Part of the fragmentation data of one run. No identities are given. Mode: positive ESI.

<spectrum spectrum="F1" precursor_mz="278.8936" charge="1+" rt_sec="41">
<peak_list>
<Peak mz="56.939" i="5"/>
<Peak mz="80.948" i="100"/>
<Peak mz="147.101" i="6"/>
<Peak mz="149.024" i="46"/>
<Peak mz="161.074" i="9"/>
</peak_list>
</spectrum>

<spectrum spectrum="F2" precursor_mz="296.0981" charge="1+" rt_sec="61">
<peak_list>
<Peak mz="73.011" i="10"/>
<Peak mz="75.007" i="8"/>
<Peak mz="105.110" i="6"/>
<Peak mz="110.084" i="7"/>
<Peak mz="154.096" i="5"/>
<Peak mz="175.090" i="43"/>
<Peak mz="176.093" i="11"/>
<Peak mz="177.086" i="53"/>
<Peak mz="190.070" i="7"/>
<Peak mz="194.153" i="5"/>
<Peak mz="249.089" i="11"/>
<Peak mz="296.098" i="100"/>
</peak_list>
</spectrum>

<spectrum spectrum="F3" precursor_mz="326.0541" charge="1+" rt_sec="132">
<peak_list>
<Peak mz="80.948" i="39"/>
<Peak mz="173.075" i="10"/>
<Peak mz="192.237" i="7"/>
<Peak mz="197.878" i="7"/>
<Peak mz="281.062" i="87"/>
<Peak mz="282.065" i="26"/>
<Peak mz="326.055" i="100"/>
</peak_list>
</spectrum>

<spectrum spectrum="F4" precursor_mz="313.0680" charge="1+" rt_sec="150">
<peak_list>
<Peak mz="80.948" i="16"/>
<Peak mz="82.945" i="9"/>
<Peak mz="135.989" i="11"/>
<Peak mz="313.068" i="100"/>
</peak_list>
</spectrum>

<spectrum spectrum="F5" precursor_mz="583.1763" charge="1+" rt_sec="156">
<peak_list>
<Peak mz="215.123" i="17"/>
<Peak mz="277.103" i="5"/>
<Peak mz="291.084" i="100"/>
<Peak mz="292.088" i="7"/>
<Peak mz="293.100" i="32"/>
</peak_list>
</spectrum>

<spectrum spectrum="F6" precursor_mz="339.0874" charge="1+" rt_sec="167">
<peak_list>
<Peak mz="72.013" i="4"/>
<Peak mz="80.948" i="12"/>
<Peak mz="214.131" i="22"/>
<Peak mz="339.087" i="100"/>
</peak_list>
</spectrum>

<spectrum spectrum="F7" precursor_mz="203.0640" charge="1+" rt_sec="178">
<peak_list>
<Peak mz="55.063" i="2"/>
<Peak mz="62.061" i="8"/>
<Peak mz="80.948" i="7"/>
<Peak mz="82.945" i="7"/>
<Peak mz="102.092" i="14"/>
<Peak mz="184.176" i="3"/>
<Peak mz="189.923" i="3"/>
<Peak mz="203.064" i="100"/>
</peak_list>
</spectrum>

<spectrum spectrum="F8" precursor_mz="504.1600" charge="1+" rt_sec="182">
<peak_list>
<Peak mz="124.037" i="5"/>
<Peak mz="128.014" i="35"/>
<Peak mz="130.066" i="7"/>
<Peak mz="172.076" i="5"/>
<Peak mz="197.072" i="21"/>
<Peak mz="210.056" i="50"/>
<Peak mz="212.069" i="28"/>
<Peak mz="214.033" i="4"/>
<Peak mz="251.083" i="17"/>
<Peak mz="297.070" i="3"/>
<Peak mz="315.081" i="100"/>
<Peak mz="316.083" i="6"/>
<Peak mz="317.093" i="36"/>
<Peak mz="318.097" i="5"/>
<Peak mz="386.154" i="4"/>
<Peak mz="403.112" i="13"/>
<Peak mz="504.160" i="49"/>
</peak_list>
</spectrum>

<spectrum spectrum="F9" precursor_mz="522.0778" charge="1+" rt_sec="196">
<peak_list>
<Peak mz="80.948" i="7"/>
<Peak mz="194.127" i="6"/>
<Peak mz="259.111" i="6"/>
<Peak mz="273.028" i="6"/>
<Peak mz="291.039" i="100"/>
<Peak mz="303.039" i="20"/>
<Peak mz="335.009" i="42"/>
</peak_list>
</spectrum>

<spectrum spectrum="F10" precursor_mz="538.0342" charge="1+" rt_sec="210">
<peak_list>
<Peak mz="141.060" i="13"/>
<Peak mz="142.069" i="67"/>
<Peak mz="187.067" i="25"/>
<Peak mz="188.074" i="24"/>
<Peak mz="281.987" i="12"/>
<Peak mz="289.992" i="16"/>
<Peak mz="291.000" i="28"/>
<Peak mz="296.957" i="23"/>
<Peak mz="297.940" i="100"/>
<Peak mz="304.979" i="24"/>
<Peak mz="305.987" i="51"/>
<Peak mz="308.003" i="26"/>
<Peak mz="321.976" i="15"/>
<Peak mz="322.972" i="51"/>
<Peak mz="350.967" i="46"/>
<Peak mz="351.975" i="37"/>
<Peak mz="352.982" i="30"/>
<Peak mz="360.001" i="19"/>
<Peak mz="423.025" i="15"/>
<Peak mz="466.997" i="32"/>
<Peak mz="494.045" i="14"/>
<Peak mz="538.034" i="13"/>
</peak_list>
</spectrum>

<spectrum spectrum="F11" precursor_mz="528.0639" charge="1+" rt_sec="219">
<peak_list>
<Peak mz="210.056" i="7"/>
<Peak mz="291.040" i="3"/>
<Peak mz="340.999" i="6"/>
<Peak mz="482.077" i="13"/>
<Peak mz="494.076" i="8"/>
<Peak mz="528.064" i="100"/>
</peak_list>
</spectrum>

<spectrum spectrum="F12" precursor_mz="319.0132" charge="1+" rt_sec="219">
<peak_list>
<Peak mz="64.991" i="7"/>
<Peak mz="79.102" i="6"/>
<Peak mz="80.057" i="5"/>
<Peak mz="80.948" i="17"/>
<Peak mz="99.044" i="7"/>
<Peak mz="166.150" i="5"/>
<Peak mz="183.072" i="6"/>
<Peak mz="197.981" i="6"/>
<Peak mz="236.978" i="6"/>
<Peak mz="265.989" i="37"/>
<Peak mz="283.999" i="100"/>
<Peak mz="291.038" i="12"/>
<Peak mz="319.016" i="70"/>
</peak_list>
</spectrum>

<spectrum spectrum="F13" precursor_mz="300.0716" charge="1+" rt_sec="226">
<peak_list>
<Peak mz="61.989" i="3"/>
<Peak mz="70.995" i="6"/>
<Peak mz="72.991" i="8"/>
<Peak mz="116.053" i="4"/>
<Peak mz="120.044" i="5"/>
<Peak mz="140.980" i="4"/>
<Peak mz="144.048" i="30"/>
<Peak mz="145.052" i="6"/>
<Peak mz="146.044" i="26"/>
<Peak mz="147.047" i="6"/>
<Peak mz="173.071" i="16"/>
<Peak mz="174.075" i="10"/>
<Peak mz="180.032" i="8"/>
<Peak mz="190.032" i="100"/>
<Peak mz="191.036" i="47"/>
<Peak mz="192.027" i="93"/>
<Peak mz="193.031" i="23"/>
<Peak mz="194.034" i="4"/>
<Peak mz="207.060" i="4"/>
<Peak mz="209.055" i="5"/>
<Peak mz="250.172" i="5"/>
<Peak mz="300.073" i="38"/>
</peak_list>
</spectrum>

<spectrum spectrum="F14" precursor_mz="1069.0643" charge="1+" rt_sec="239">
<peak_list>
<Peak mz="86.107" i="5"/>
<Peak mz="142.069" i="7"/>
<Peak mz="144.085" i="15"/>
<Peak mz="181.223" i="5"/>
<Peak mz="188.074" i="100"/>
<Peak mz="255.987" i="5"/>
<Peak mz="293.958" i="16"/>
<Peak mz="301.982" i="17"/>
<Peak mz="302.988" i="38"/>
<Peak mz="319.994" i="10"/>
<Peak mz="343.980" i="6"/>
<Peak mz="347.971" i="6"/>
<Peak mz="348.978" i="33"/>
<Peak mz="535.037" i="34"/>
<Peak mz="630.119" i="7"/>
<Peak mz="712.303" i="6"/>
</peak_list>
</spectrum>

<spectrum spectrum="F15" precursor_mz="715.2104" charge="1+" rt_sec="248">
<peak_list>
<Peak mz="132.003" i="19"/>
<Peak mz="137.024" i="5"/>
<Peak mz="178.050" i="8"/>
<Peak mz="206.045" i="5"/>
<Peak mz="224.056" i="100"/>
<Peak mz="225.059" i="5"/>
<Peak mz="268.020" i="24"/>
<Peak mz="269.023" i="6"/>
</peak_list>
</spectrum>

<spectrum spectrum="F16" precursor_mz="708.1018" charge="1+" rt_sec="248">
<peak_list>
<Peak mz="162.055" i="58"/>
<Peak mz="192.981" i="25"/>
<Peak mz="210.992" i="43"/>
<Peak mz="224.056" i="24"/>
<Peak mz="236.024" i="10"/>
<Peak mz="250.003" i="27"/>
<Peak mz="254.034" i="22"/>
<Peak mz="262.003" i="11"/>
<Peak mz="268.013" i="48"/>
<Peak mz="280.014" i="100"/>
<Peak mz="286.024" i="24"/>
<Peak mz="298.024" i="56"/>
<Peak mz="328.999" i="11"/>
<Peak mz="347.008" i="41"/>
<Peak mz="349.035" i="7"/>
<Peak mz="354.030" i="16"/>
<Peak mz="367.045" i="11"/>
<Peak mz="372.039" i="29"/>
<Peak mz="398.020" i="22"/>
<Peak mz="416.031" i="21"/>
<Peak mz="485.055" i="10"/>
<Peak mz="572.085" i="8"/>
</peak_list>
</spectrum>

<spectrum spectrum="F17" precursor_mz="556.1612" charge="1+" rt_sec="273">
<peak_list>
<Peak mz="80.949" i="4"/>
<Peak mz="111.853" i="3"/>
<Peak mz="127.883" i="4"/>
<Peak mz="142.033" i="8"/>
<Peak mz="190.032" i="29"/>
<Peak mz="224.022" i="3"/>
<Peak mz="256.277" i="4"/>
<Peak mz="262.112" i="7"/>
<Peak mz="295.058" i="100"/>
<Peak mz="296.061" i="12"/>
<Peak mz="419.802" i="4"/>
</peak_list>
</spectrum>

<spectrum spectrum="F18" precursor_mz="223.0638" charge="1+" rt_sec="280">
<peak_list>
<Peak mz="72.960" i="26"/>
<Peak mz="84.960" i="39"/>
<Peak mz="91.049" i="32"/>
<Peak mz="91.869" i="42"/>
<Peak mz="178.033" i="44"/>
<Peak mz="223.064" i="100"/>
</peak_list>
</spectrum>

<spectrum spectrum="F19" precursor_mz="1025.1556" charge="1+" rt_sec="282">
<peak_list>
<Peak mz="91.866" i="7"/>
<Peak mz="188.075" i="12"/>
<Peak mz="191.946" i="44"/>
<Peak mz="286.686" i="4"/>
<Peak mz="310.984" i="100"/>
<Peak mz="311.986" i="7"/>
<Peak mz="356.971" i="95"/>
<Peak mz="357.720" i="4"/>
<Peak mz="357.974" i="7"/>
<Peak mz="358.439" i="3"/>
<Peak mz="456.794" i="4"/>
<Peak mz="602.879" i="4"/>
</peak_list>
</spectrum>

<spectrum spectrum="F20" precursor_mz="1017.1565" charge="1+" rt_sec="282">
<peak_list>
<Peak mz="73.929" i="4"/>
<Peak mz="91.868" i="7"/>
<Peak mz="100.970" i="5"/>
<Peak mz="188.074" i="28"/>
<Peak mz="189.078" i="6"/>
<Peak mz="190.032" i="14"/>
<Peak mz="217.931" i="5"/>
<Peak mz="295.057" i="55"/>
<Peak mz="296.060" i="7"/>
<Peak mz="302.989" i="90"/>
<Peak mz="348.977" i="100"/>
<Peak mz="349.979" i="9"/>
<Peak mz="482.122" i="10"/>
<Peak mz="535.037" i="6"/>
<Peak mz="536.041" i="8"/>
</peak_list>
</spectrum>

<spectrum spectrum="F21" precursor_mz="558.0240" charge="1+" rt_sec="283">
<peak_list>
<Peak mz="55.009" i="5"/>
<Peak mz="91.866" i="16"/>
<Peak mz="136.946" i="7"/>
<Peak mz="154.922" i="6"/>
<Peak mz="210.056" i="100"/>
<Peak mz="211.060" i="9"/>
<Peak mz="260.885" i="7"/>
<Peak mz="324.970" i="29"/>
<Peak mz="352.382" i="7"/>
<Peak mz="370.958" i="32"/>
<Peak mz="381.109" i="7"/>
</peak_list>
</spectrum>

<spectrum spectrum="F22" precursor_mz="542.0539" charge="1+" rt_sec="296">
<peak_list>
<Peak mz="91.867" i="10"/>
<Peak mz="210.056" i="100"/>
<Peak mz="211.060" i="6"/>
<Peak mz="248.013" i="35"/>
<Peak mz="266.012" i="9"/>
<Peak mz="293.988" i="22"/>
<Peak mz="299.016" i="15"/>
<Peak mz="301.960" i="9"/>
<Peak mz="310.993" i="5"/>
<Peak mz="312.001" i="9"/>
<Peak mz="317.028" i="21"/>
<Peak mz="327.011" i="4"/>
<Peak mz="339.007" i="4"/>
<Peak mz="355.971" i="39"/>
<Peak mz="356.979" i="5"/>
<Peak mz="372.998" i="7"/>
<Peak mz="471.017" i="12"/>
<Peak mz="496.058" i="5"/>
<Peak mz="508.065" i="32"/>
</peak_list>
</spectrum>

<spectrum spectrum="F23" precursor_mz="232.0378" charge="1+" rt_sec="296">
<peak_list>
<Peak mz="70.995" i="9"/>
<Peak mz="131.009" i="11"/>
<Peak mz="190.032" i="71"/>
<Peak mz="191.035" i="16"/>
<Peak mz="191.945" i="25"/>
<Peak mz="232.039" i="100"/>
</peak_list>
</spectrum>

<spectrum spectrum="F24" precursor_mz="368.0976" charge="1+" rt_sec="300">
<peak_list>
<Peak mz="80.948" i="5"/>
<Peak mz="182.064" i="5"/>
<Peak mz="184.059" i="5"/>
<Peak mz="190.032" i="10"/>
<Peak mz="191.035" i="6"/>
<Peak mz="192.028" i="7"/>
<Peak mz="193.031" i="3"/>
<Peak mz="200.074" i="38"/>
<Peak mz="201.077" i="13"/>
<Peak mz="202.069" i="37"/>
<Peak mz="203.074" i="7"/>
<Peak mz="212.074" i="63"/>
<Peak mz="213.078" i="25"/>
<Peak mz="214.069" i="51"/>
<Peak mz="215.074" i="10"/>
<Peak mz="248.057" i="19"/>
<Peak mz="249.062" i="5"/>
<Peak mz="294.834" i="2"/>
<Peak mz="295.799" i="3"/>
<Peak mz="299.934" i="2"/>
<Peak mz="325.676" i="2"/>
<Peak mz="368.099" i="100"/>
</peak_list>
</spectrum>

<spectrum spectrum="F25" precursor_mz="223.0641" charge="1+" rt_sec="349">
<peak_list>
<Peak mz="51.951" i="16"/>
<Peak mz="79.043" i="17"/>
<Peak mz="119.049" i="25"/>
<Peak mz="136.037" i="22"/>
<Peak mz="174.839" i="20"/>
<Peak mz="223.065" i="100"/>
</peak_list>
</spectrum>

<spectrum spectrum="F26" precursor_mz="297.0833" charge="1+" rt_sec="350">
<peak_list>
<Peak mz="50.033" i="14"/>
<Peak mz="80.948" i="20"/>
<Peak mz="91.057" i="22"/>
<Peak mz="190.033" i="21"/>
<Peak mz="232.929" i="53"/>
<Peak mz="250.939" i="54"/>
<Peak mz="267.000" i="20"/>
<Peak mz="279.234" i="24"/>
<Peak mz="283.031" i="100"/>
<Peak mz="284.030" i="20"/>
</peak_list>
</spectrum>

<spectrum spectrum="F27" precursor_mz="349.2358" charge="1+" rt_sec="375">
<peak_list>
<Peak mz="80.948" i="12"/>
<Peak mz="82.945" i="3"/>
<Peak mz="149.966" i="3"/>
<Peak mz="337.776" i="3"/>
<Peak mz="349.236" i="100"/>
</peak_list>
</spectrum>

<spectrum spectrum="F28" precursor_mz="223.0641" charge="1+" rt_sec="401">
<peak_list>
<Peak mz="69.026" i="14"/>
<Peak mz="94.942" i="13"/>
<Peak mz="149.024" i="83"/>
<Peak mz="159.932" i="32"/>
<Peak mz="164.921" i="19"/>
<Peak mz="178.124" i="19"/>
<Peak mz="223.064" i="100"/>
</peak_list>
</spectrum>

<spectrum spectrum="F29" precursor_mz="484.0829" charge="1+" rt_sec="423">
<peak_list>
<Peak mz="73.011" i="37"/>
<Peak mz="80.948" i="20"/>
<Peak mz="82.945" i="14"/>
<Peak mz="96.081" i="13"/>
<Peak mz="156.821" i="7"/>
<Peak mz="190.032" i="100"/>
<Peak mz="222.003" i="7"/>
<Peak mz="279.062" i="33"/>
<Peak mz="365.110" i="9"/>
<Peak mz="367.058" i="11"/>
<Peak mz="435.491" i="7"/>
<Peak mz="484.083" i="22"/>
</peak_list>
</spectrum>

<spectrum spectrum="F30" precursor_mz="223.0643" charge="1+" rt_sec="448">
<peak_list>
<Peak mz="141.921" i="29"/>
<Peak mz="164.921" i="98"/>
<Peak mz="223.065" i="100"/>
</peak_list>
</spectrum>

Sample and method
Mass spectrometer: Q Exactive
Run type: standard
Treatment: iron added
Study: Cheese culture extracts 20190516
